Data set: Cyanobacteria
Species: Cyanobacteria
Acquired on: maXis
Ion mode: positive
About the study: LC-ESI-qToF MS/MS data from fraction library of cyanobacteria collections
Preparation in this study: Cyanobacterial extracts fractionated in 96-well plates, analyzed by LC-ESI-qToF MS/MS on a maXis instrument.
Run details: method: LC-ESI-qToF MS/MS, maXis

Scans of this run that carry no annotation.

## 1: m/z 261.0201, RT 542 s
# Ion m/z | Intensity %
128.9806 | 95
161.0986 | 66
161.1315 | 84
173.1356 | 66
217.1532 | 71
243.1990 | 89
245.8882 | 95
259.0745 | 82
259.1032 | 100
259.1995 | 87

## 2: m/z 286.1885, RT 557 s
# Ion m/z | Intensity %
70.9911 | 49
103.9567 | 49
113.0583 | 57
131.0823 | 49
153.1311 | 61
220.9416 | 67
230.8606 | 49
243.1372 | 90
245.1493 | 62
284.2948 | 100

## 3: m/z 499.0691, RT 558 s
# Ion m/z | Intensity %
226.9529 | 86
347.1620 | 48
348.1671 | 44
362.9238 | 32
442.2404 | 64
463.2735 | 30
467.2495 | 100
481.2700 | 82
482.2763 | 42
497.2735 | 42

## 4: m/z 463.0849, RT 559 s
# Ion m/z | Intensity %
133.0975 | 66
137.1369 | 67
188.0797 | 69
202.0651 | 61
227.1139 | 66
229.0948 | 66
254.1523 | 77
385.2382 | 100
408.8458 | 64
461.3750 | 74

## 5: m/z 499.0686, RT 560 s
# Ion m/z | Intensity %
158.9630 | 27
226.9511 | 100
347.1644 | 84
362.9347 | 23
441.2415 | 33
466.2471 | 30
467.2522 | 43
481.2707 | 40
482.2695 | 46
495.5681 | 23

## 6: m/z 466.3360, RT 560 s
# Ion m/z | Intensity %
142.0537 | 42
179.0675 | 42
242.2977 | 48
245.0992 | 44
283.1795 | 45
385.2315 | 67
425.0442 | 43
463.2944 | 100
463.7735 | 43
464.3036 | 63

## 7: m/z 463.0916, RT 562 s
# Ion m/z | Intensity %
224.1152 | 77
228.1076 | 100
262.9301 | 73
275.2411 | 85
283.1627 | 80
385.2491 | 78
389.2066 | 75
416.2026 | 82
439.1808 | 72
460.7149 | 73

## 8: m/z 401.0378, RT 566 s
# Ion m/z | Intensity %
138.0377 | 78
166.0680 | 85
194.1083 | 52
195.0984 | 46
211.2436 | 48
244.1149 | 100
274.1533 | 44
303.1076 | 55
307.1594 | 72
331.1472 | 60

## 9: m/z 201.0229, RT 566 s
# Ion m/z | Intensity %
97.0128 | 32
126.0346 | 32
138.0387 | 79
140.0355 | 33
150.0438 | 32
152.0521 | 49
157.0800 | 32
166.0695 | 100
192.0831 | 46
194.1076 | 38

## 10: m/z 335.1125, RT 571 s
# Ion m/z | Intensity %
157.0798 | 61
184.8967 | 65
198.9511 | 65
200.9465 | 62
268.8600 | 62
295.1503 | 59
311.8933 | 52
333.1602 | 100
333.2071 | 80
333.2671 | 56

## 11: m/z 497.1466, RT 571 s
# Ion m/z | Intensity %
158.9670 | 25
226.9517 | 34
227.9517 | 23
345.2413 | 16
362.9221 | 14
466.3311 | 15
482.2724 | 17
494.5666 | 100
495.2919 | 18
495.5672 | 40

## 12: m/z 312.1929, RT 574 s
# Ion m/z | Intensity %
169.0821 | 90
193.0051 | 96
200.9826 | 85
207.2081 | 88
208.2195 | 100
231.1539 | 83
235.8956 | 69
243.9478 | 94
265.0938 | 81
310.3062 | 71
